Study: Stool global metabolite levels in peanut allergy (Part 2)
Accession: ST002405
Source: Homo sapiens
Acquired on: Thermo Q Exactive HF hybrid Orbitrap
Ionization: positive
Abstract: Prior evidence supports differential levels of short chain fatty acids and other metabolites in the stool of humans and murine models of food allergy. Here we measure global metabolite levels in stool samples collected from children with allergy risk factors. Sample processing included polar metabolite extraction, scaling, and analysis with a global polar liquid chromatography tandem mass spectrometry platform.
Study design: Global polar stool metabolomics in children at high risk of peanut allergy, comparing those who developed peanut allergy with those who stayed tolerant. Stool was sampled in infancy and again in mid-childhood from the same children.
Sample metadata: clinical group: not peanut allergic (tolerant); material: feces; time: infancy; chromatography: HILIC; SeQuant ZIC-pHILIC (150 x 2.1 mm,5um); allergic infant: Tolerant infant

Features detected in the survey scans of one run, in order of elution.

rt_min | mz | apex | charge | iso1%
5.59 | 270.145 | 1.4e5 | - | -
5.59 | 155.065 | 1.4e5 | - | -
5.59 | 459.248 | 1.4e5 | - | -
5.59 | 370.208 | 1.3e5 | - | -
5.59 | 340.197 | 1.3e5 | - | -
5.59 | 230.102 | 1.3e5 | - | -
5.61 | 230.158 | 4.1e5 | - | -
5.61 | 95.061 | 2.9e5 | - | -
5.61 | 459.242 | 2.9e5 | - | -
5.61 | 187.108 | 2.6e5 | - | -
5.61 | 489.261 | 2.6e5 | - | -
5.61 | 247.110 | 2.2e5 | - | -
5.61 | 248.148 | 2.0e5 | - | -
5.61 | 735.406 | 1.9e5 | - | -
5.61 | 545.285 | 1.8e5 | - | -
5.61 | 505.297 | 1.8e5 | - | -
5.61 | 382.196 | 1.7e5 | - | -
5.61 | 460.183 | 1.6e5 | - | -
5.61 | 559.294 | 1.5e5 | - | -
5.61 | 242.121 | 1.5e5 | - | -
5.61 | 218.139 | 1.4e5 | - | -
5.61 | 276.070 | 1.4e5 | - | -
5.63 | 377.144 | 5.9e5 | 1 | 16
5.63 | 357.236 | 4.5e5 | - | -
5.63 | 223.108 | 4.4e5 | - | -
5.63 | 302.169 | 4.3e5 | - | -
5.63 | 455.248 | 3.3e5 | - | -
5.63 | 286.177 | 2.2e5 | - | -
5.63 | 229.144 | 2.1e5 | - | -
5.63 | 435.254 | 2.0e5 | - | -
5.63 | 132.102 | 2.0e5 | - | -
5.63 | 247.130 | 1.8e5 | - | -
5.63 | 255.135 | 1.7e5 | - | -
5.63 | 192.066 | 1.5e5 | - | -
5.63 | 174.059 | 1.5e5 | - | -
5.63 | 326.170 | 1.5e5 | - | -
5.63 | 161.092 | 1.4e5 | - | -
5.66 | 190.060 | 6.1e5 | - | -
5.66 | 208.100 | 2.9e5 | - | -
5.66 | 221.096 | 2.8e5 | - | -
5.66 | 207.085 | 2.4e5 | - | -
5.66 | 324.194 | 2.2e5 | 1 | 24
5.66 | 331.199 | 1.9e5 | - | -
5.66 | 224.058 | 1.5e5 | - | -
5.66 | 117.055 | 1.4e5 | - | -
5.66 | 300.144 | 1.4e5 | - | -
5.66 | 205.119 | 1.4e5 | - | -
5.66 | 182.082 | 1.3e5 | - | -
5.69 | 207.134 | 3.0e5 | - | -
5.69 | 141.066 | 2.5e5 | - | -
5.69 | 505.292 | 1.9e5 | - | -
5.69 | 325.188 | 1.8e5 | - | -
5.69 | 324.197 | 1.6e5 | 1 | 32
5.69 | 227.917 | 1.5e5 | - | -
5.71 | 269.160 | 6.2e5 | 1 | 22
5.71 | 231.134 | 5.6e5 | - | -
5.71 | 190.154 | 5.4e5 | - | -
5.71 | 223.109 | 4.3e5 | - | -
5.71 | 199.108 | 4.1e5 | - | -
5.71 | 367.159 | 3.9e5 | - | -
5.71 | 302.172 | 3.8e5 | - | -
5.71 | 325.185 | 2.4e5 | - | -
5.71 | 413.237 | 2.4e5 | - | -
5.71 | 215.103 | 1.8e5 | - | -
5.71 | 264.146 | 1.3e5 | - | -
5.74 | 269.162 | 7.5e5 | 1 | 18
5.74 | 192.112 | 5.5e5 | - | -
5.74 | 357.240 | 4.7e5 | 1 | 25
5.74 | 210.113 | 4.3e5 | - | -
5.74 | 367.163 | 4.2e5 | - | -
5.74 | 415.220 | 3.4e5 | - | -
5.74 | 455.252 | 3.3e5 | - | -
5.74 | 181.097 | 2.8e5 | - | -
5.74 | 279.135 | 2.8e5 | - | -
5.74 | 204.087 | 2.6e5 | - | -
5.74 | 176.092 | 2.3e5 | - | -
5.74 | 328.137 | 1.8e5 | - | -
5.74 | 467.213 | 1.8e5 | - | -
5.74 | 345.211 | 1.8e5 | - | -
5.74 | 357.212 | 1.7e5 | - | -
5.74 | 230.159 | 1.7e5 | - | -
5.74 | 311.161 | 1.6e5 | - | -
5.74 | 197.092 | 1.5e5 | - | -
5.74 | 269.133 | 1.5e5 | - | -
5.74 | 346.142 | 1.3e5 | - | -
5.77 | 84.045 | 5.8e5 | - | -
5.77 | 441.232 | 3.1e5 | - | -
5.77 | 218.139 | 2.3e5 | - | -
5.77 | 505.226 | 1.7e5 | - | -
5.80 | 229.107 | 6.7e5 | 1 | 25
5.80 | 95.061 | 2.0e5 | - | -
5.80 | 314.170 | 1.4e5 | - | -
5.80 | 240.102 | 1.3e5 | - | -
5.82 | 113.035 | 3.5e5 | - | -
5.82 | 187.145 | 2.4e5 | - | -
5.82 | 505.232 | 1.9e5 | - | -
5.82 | 438.183 | 1.7e5 | - | -
5.82 | 215.104 | 1.6e5 | - | -
5.82 | 311.158 | 1.6e5 | - | -
5.82 | 250.128 | 1.6e5 | - | -
5.82 | 225.095 | 1.6e5 | - | -
5.82 | 239.140 | 1.5e5 | - | -
5.82 | 381.178 | 1.3e5 | - | -
5.85 | 88.076 | 4.6e5 | - | -
5.85 | 417.204 | 3.6e5 | 1 | 28
5.85 | 102.092 | 3.6e5 | - | -
5.85 | 84.081 | 3.5e5 | - | -
5.85 | 214.119 | 2.5e5 | - | -
5.85 | 330.164 | 1.7e5 | - | -
5.85 | 226.978 | 1.7e5 | - | -
5.85 | 346.144 | 1.5e5 | - | -
5.85 | 190.732 | 1.4e5 | - | -
5.88 | 190.061 | 6.1e5 | - | -
5.88 | 190.156 | 5.7e5 | - | -
5.88 | 207.134 | 2.9e5 | - | -
5.88 | 227.918 | 2.8e5 | - | -
5.88 | 214.090 | 1.8e5 | - | -
5.88 | 320.180 | 1.8e5 | - | -
5.88 | 232.154 | 1.8e5 | - | -
5.88 | 250.087 | 1.5e5 | - | -
5.88 | 189.486 | 1.5e5 | - | -
5.88 | 236.184 | 1.4e5 | - | -
5.88 | 280.129 | 1.3e5 | - | -
5.90 | 243.135 | 4.8e5 | - | -
5.90 | 209.103 | 4.2e5 | - | -
5.90 | 202.155 | 3.2e5 | - | -
5.90 | 210.113 | 3.1e5 | - | -
5.90 | 256.119 | 2.5e5 | - | -
5.90 | 424.192 | 2.5e5 | - | -
5.90 | 227.138 | 2.5e5 | - | -
5.90 | 227.067 | 2.3e5 | - | -
5.90 | 157.098 | 2.1e5 | - | -
5.90 | 264.143 | 2.0e5 | - | -
5.90 | 250.129 | 1.8e5 | - | -
5.90 | 210.088 | 1.5e5 | - | -
5.90 | 305.170 | 1.5e5 | - | -
5.90 | 453.024 | 1.4e5 | - | -
5.90 | 116.048 | 1.4e5 | - | -
5.93 | 268.130 | 7.4e5 | 1 | 15
5.93 | 476.181 | 5.0e5 | 1 | 23
5.93 | 236.112 | 4.6e5 | - | -
5.93 | 226.119 | 3.4e5 | - | -
5.93 | 264.089 | 2.4e5 | - | -
5.93 | 208.100 | 2.0e5 | - | -
5.93 | 100.058 | 1.9e5 | - | -
5.93 | 247.165 | 1.8e5 | - | -
5.93 | 150.078 | 1.6e5 | - | -
5.93 | 231.171 | 1.6e5 | - | -
5.93 | 349.196 | 1.6e5 | - | -
5.93 | 294.182 | 1.5e5 | - | -
5.93 | 258.081 | 1.3e5 | - | -
5.95 | 701.274 | 5.8e5 | 1 | 40
5.95 | 342.167 | 5.6e5 | 1 | 20
5.95 | 209.129 | 4.8e5 | - | -
5.95 | 226.291 | 3.6e5 | - | -
5.95 | 441.237 | 3.2e5 | - | -
5.95 | 489.267 | 2.7e5 | - | -
5.95 | 171.113 | 2.7e5 | - | -
5.95 | 455.252 | 2.3e5 | - | -
5.95 | 214.119 | 2.2e5 | - | -
5.95 | 145.106 | 2.2e5 | - | -
5.95 | 387.194 | 2.1e5 | - | -
5.95 | 247.166 | 1.8e5 | - | -
5.95 | 226.980 | 1.7e5 | - | -
5.95 | 223.119 | 1.5e5 | - | -
5.95 | 256.086 | 1.5e5 | - | -
5.95 | 151.116 | 1.4e5 | - | -
5.95 | 92.071 | 1.3e5 | - | -
5.95 | 218.139 | 1.3e5 | - | -
5.97 | 415.217 | 8.5e5 | 1 | 22
5.97 | 84.045 | 7.3e5 | - | -
5.97 | 342.164 | 5.8e5 | 1 | 20
5.97 | 256.117 | 3.3e5 | - | -
5.97 | 264.091 | 2.9e5 | - | -
5.97 | 159.085 | 2.7e5 | - | -
5.97 | 256.084 | 2.2e5 | - | -
5.97 | 298.116 | 2.1e5 | - | -
5.97 | 226.294 | 1.8e5 | - | -
5.97 | 303.172 | 1.7e5 | - | -
5.97 | 360.212 | 1.7e5 | - | -
5.97 | 346.141 | 1.6e5 | - | -
5.97 | 446.231 | 1.5e5 | - | -
5.97 | 116.093 | 1.4e5 | - | -
5.97 | 353.180 | 1.4e5 | - | -
5.97 | 297.143 | 1.3e5 | - | -
5.97 | 357.176 | 1.3e5 | - | -
5.97 | 343.196 | 1.3e5 | - | -
5.99 | 243.133 | 5.1e5 | - | -
5.99 | 245.131 | 2.4e5 | - | -
5.99 | 207.135 | 2.0e5 | - | -
5.99 | 187.145 | 1.8e5 | - | -
5.99 | 486.253 | 1.7e5 | - | -
5.99 | 227.226 | 1.6e5 | - | -
5.99 | 240.123 | 1.3e5 | - | -
6.02 | 268.128 | 7.7e5 | - | -
6.02 | 236.113 | 4.4e5 | - | -
6.02 | 144.982 | 2.0e5 | - | -
6.02 | 132.102 | 2.0e5 | - | -
6.02 | 679.290 | 1.8e5 | 1 | 55
6.02 | 303.169 | 1.5e5 | - | -
6.02 | 220.138 | 1.4e5 | - | -
6.04 | 455.202 | 6.5e5 | - | -
6.04 | 84.044 | 2.4e5 | - | -
6.04 | 435.254 | 1.9e5 | - | -
6.04 | 294.180 | 1.8e5 | - | -
6.06 | 229.108 | 7.6e5 | - | -
6.06 | 415.220 | 6.4e5 | - | -
6.06 | 160.135 | 2.8e5 | - | -
6.06 | 360.174 | 1.9e5 | - | -
6.06 | 435.250 | 1.7e5 | - | -
6.06 | 239.102 | 1.6e5 | - | -
6.06 | 151.116 | 1.6e5 | - | -
6.06 | 453.376 | 1.4e5 | - | -
6.06 | 453.022 | 1.4e5 | - | -
6.08 | 386.190 | 8.9e5 | - | -
6.08 | 218.103 | 7.1e5 | - | -
6.08 | 135.102 | 4.8e5 | - | -
6.08 | 439.180 | 4.7e5 | - | -
6.08 | 445.231 | 3.2e5 | - | -
6.08 | 204.087 | 3.0e5 | - | -
6.08 | 424.188 | 2.6e5 | 1 | 38
6.08 | 298.113 | 2.3e5 | - | -
6.08 | 135.085 | 2.2e5 | - | -
6.08 | 268.103 | 1.7e5 | - | -
6.08 | 154.050 | 1.6e5 | - | -
6.08 | 276.179 | 1.6e5 | - | -
6.08 | 259.165 | 1.6e5 | - | -
6.08 | 226.355 | 1.5e5 | - | -
6.08 | 314.206 | 1.4e5 | - | -
6.11 | 243.135 | 5.9e5 | - | -
6.11 | 172.097 | 4.6e5 | - | -
6.11 | 476.185 | 3.6e5 | - | -
6.11 | 439.184 | 3.5e5 | 1 | 41
6.11 | 483.206 | 2.6e5 | - | -
6.11 | 264.145 | 2.0e5 | - | -
6.11 | 641.312 | 1.9e5 | - | -
6.11 | 178.054 | 1.9e5 | - | -
6.11 | 182.079 | 1.7e5 | - | -
6.11 | 339.168 | 1.7e5 | - | -
6.11 | 86.060 | 1.6e5 | - | -
6.11 | 361.206 | 1.5e5 | - | -
6.13 | 208.064 | 4.9e5 | - | -
6.13 | 160.060 | 4.0e5 | - | -
6.13 | 100.058 | 2.8e5 | - | -
6.13 | 312.131 | 2.6e5 | - | -
6.13 | 268.105 | 2.0e5 | - | -
6.13 | 240.087 | 1.8e5 | - | -
6.13 | 222.080 | 1.7e5 | - | -
6.13 | 274.148 | 1.3e5 | - | -
6.13 | 147.085 | 1.3e5 | - | -
6.15 | 203.103 | 6.2e5 | - | -
6.15 | 384.174 | 3.0e5 | - | -
6.15 | 283.105 | 2.8e5 | - | -
6.15 | 339.164 | 2.6e5 | - | -
6.15 | 286.174 | 2.6e5 | - | -
6.15 | 144.077 | 2.6e5 | - | -
6.15 | 422.173 | 2.3e5 | 1 | 35
6.15 | 483.211 | 2.3e5 | - | -
6.15 | 114.056 | 2.1e5 | - | -
6.15 | 162.076 | 1.5e5 | - | -
6.17 | 382.199 | 2.1e5 | - | -
6.17 | 151.062 | 2.1e5 | - | -
6.17 | 276.182 | 1.9e5 | - | -
6.17 | 90.055 | 1.7e5 | - | -
6.17 | 161.094 | 1.6e5 | - | -
6.17 | 317.183 | 1.5e5 | - | -
6.17 | 88.022 | 1.5e5 | - | -
6.19 | 235.119 | 5.9e5 | - | -
6.19 | 227.042 | 5.5e5 | - | -
6.19 | 245.114 | 2.6e5 | - | -
6.19 | 224.139 | 2.2e5 | - | -
6.19 | 312.129 | 2.1e5 | - | -
6.19 | 186.076 | 2.0e5 | - | -
6.19 | 236.184 | 1.6e5 | - | -
6.19 | 218.122 | 1.5e5 | - | -
6.19 | 115.051 | 1.5e5 | - | -
6.19 | 357.179 | 1.5e5 | - | -
6.19 | 314.209 | 1.3e5 | - | -
6.23 | 134.027 | 7.4e5 | - | -
6.23 | 99.056 | 7.2e5 | - | -
6.23 | 300.154 | 3.4e5 | - | -
6.23 | 300.157 | 3.4e5 | - | -
6.23 | 144.077 | 3.0e5 | - | -
6.23 | 118.087 | 2.8e5 | - | -
6.23 | 283.102 | 2.5e5 | - | -
6.23 | 100.095 | 2.5e5 | - | -
6.23 | 265.149 | 2.4e5 | - | -
6.23 | 70.066 | 2.4e5 | - | -
6.23 | 413.176 | 2.3e5 | - | -
6.23 | 422.176 | 2.3e5 | 1 | 34
6.23 | 735.402 | 2.3e5 | - | -
6.23 | 382.195 | 2.2e5 | - | -
6.23 | 384.178 | 2.1e5 | - | -
6.23 | 357.175 | 2.0e5 | - | -
6.23 | 180.102 | 1.8e5 | - | -
6.23 | 81.045 | 1.5e5 | - | -
6.23 | 112.076 | 1.5e5 | - | -
6.23 | 209.065 | 1.4e5 | - | -
6.23 | 226.108 | 1.4e5 | - | -
6.23 | 162.113 | 1.4e5 | - | -
6.25 | 468.193 | 5.6e5 | 1 | 27
6.25 | 118.087 | 3.0e5 | - | -
6.25 | 221.092 | 1.9e5 | - | -
6.25 | 168.049 | 1.8e5 | - | -
6.25 | 254.099 | 1.5e5 | - | -
6.30 | 144.066 | 5.0e5 | - | -
6.30 | 182.082 | 2.3e5 | - | -
6.30 | 261.165 | 1.7e5 | - | -
6.30 | 74.097 | 1.3e5 | - | -
6.33 | 220.058 | 4.8e5 | - | -
6.33 | 290.172 | 4.7e5 | - | -
6.33 | 229.097 | 4.4e5 | - | -
6.33 | 223.108 | 4.4e5 | - | -
6.33 | 185.129 | 3.0e5 | - | -
6.33 | 142.061 | 1.7e5 | - | -
6.33 | 233.114 | 1.7e5 | - | -
6.33 | 230.101 | 1.4e5 | - | -
6.33 | 191.111 | 1.3e5 | - | -
6.36 | 273.145 | 6.9e5 | 1 | 15
6.36 | 273.143 | 6.6e5 | 1 | 16
6.36 | 227.163 | 6.4e5 | - | -
6.36 | 376.250 | 6.1e5 | 1 | 23
6.36 | 246.144 | 5.7e5 | - | -
6.36 | 220.177 | 5.0e5 | - | -
6.36 | 468.197 | 4.9e5 | 1 | 31
6.36 | 130.066 | 3.2e5 | - | -
6.36 | 204.124 | 3.0e5 | - | -
6.36 | 140.071 | 1.9e5 | - | -
6.36 | 200.103 | 1.8e5 | - | -
6.36 | 374.227 | 1.7e5 | - | -
6.36 | 320.182 | 1.4e5 | - | -
6.38 | 290.169 | 4.7e5 | - | -
6.38 | 152.129 | 3.2e5 | - | -
6.38 | 193.097 | 2.5e5 | - | -
6.38 | 173.092 | 2.5e5 | - | -
6.38 | 265.152 | 2.4e5 | - | -
6.38 | 247.165 | 2.4e5 | - | -
6.38 | 184.097 | 1.8e5 | - | -
6.38 | 227.918 | 1.6e5 | - | -
6.38 | 253.150 | 1.6e5 | - | -
6.38 | 81.053 | 1.6e5 | - | -
6.38 | 131.070 | 1.5e5 | - | -
6.38 | 265.651 | 1.4e5 | - | -
6.41 | 90.055 | 4.1e5 | - | -
6.41 | 261.163 | 1.9e5 | - | -
6.41 | 181.097 | 1.8e5 | - | -
6.41 | 247.110 | 1.5e5 | - | -
6.41 | 299.125 | 1.3e5 | - | -
6.44 | 202.108 | 7.1e5 | - | -
6.44 | 376.246 | 6.1e5 | 1 | 25
6.44 | 130.066 | 4.3e5 | - | -
6.44 | 231.113 | 3.9e5 | - | -
6.44 | 445.227 | 3.1e5 | - | -
6.44 | 447.214 | 2.6e5 | - | -
6.44 | 374.169 | 2.6e5 | 1 | 35
6.44 | 247.112 | 1.9e5 | - | -
6.44 | 362.157 | 1.8e5 | - | -
6.44 | 436.200 | 1.8e5 | - | -
6.44 | 436.204 | 1.7e5 | - | -
6.44 | 354.286 | 1.4e5 | - | -
6.44 | 110.072 | 1.4e5 | - | -
6.44 | 472.238 | 1.3e5 | - | -
6.46 | 137.046 | 8.2e5 | - | -
6.46 | 170.082 | 7.7e5 | - | -
6.46 | 177.074 | 5.3e5 | - | -
6.46 | 246.146 | 4.9e5 | - | -
6.46 | 188.128 | 3.9e5 | - | -
6.46 | 164.092 | 3.7e5 | - | -
6.46 | 302.161 | 3.2e5 | - | -
6.46 | 172.097 | 3.1e5 | - | -
6.46 | 328.137 | 2.8e5 | - | -
6.46 | 193.119 | 2.2e5 | - | -
6.46 | 249.143 | 2.2e5 | - | -
6.46 | 209.050 | 2.2e5 | - | -
6.46 | 374.173 | 2.1e5 | - | -
6.46 | 299.122 | 1.9e5 | - | -
6.46 | 233.103 | 1.8e5 | - | -
6.46 | 254.100 | 1.8e5 | - | -
6.46 | 285.135 | 1.7e5 | - | -
6.46 | 285.132 | 1.7e5 | - | -
6.46 | 317.181 | 1.5e5 | - | -
6.46 | 227.068 | 1.5e5 | - | -
6.46 | 158.118 | 1.3e5 | - | -
6.46 | 347.194 | 1.3e5 | - | -
6.46 | 142.050 | 1.3e5 | - | -
6.46 | 227.050 | 1.3e5 | - | -
6.49 | 130.087 | 7.8e5 | - | -
6.49 | 286.138 | 6.9e5 | 1 | 20
6.49 | 220.178 | 3.9e5 | - | -
6.49 | 140.071 | 3.7e5 | - | -
6.49 | 184.061 | 3.6e5 | - | -
6.49 | 346.220 | 3.6e5 | - | -
6.49 | 458.211 | 3.5e5 | - | -
6.49 | 142.062 | 3.2e5 | - | -
6.49 | 267.124 | 2.9e5 | - | -
6.49 | 249.145 | 2.2e5 | - | -
6.49 | 226.129 | 2.2e5 | - | -
6.49 | 192.066 | 1.6e5 | - | -
6.49 | 237.087 | 1.5e5 | - | -
6.49 | 289.177 | 1.4e5 | - | -
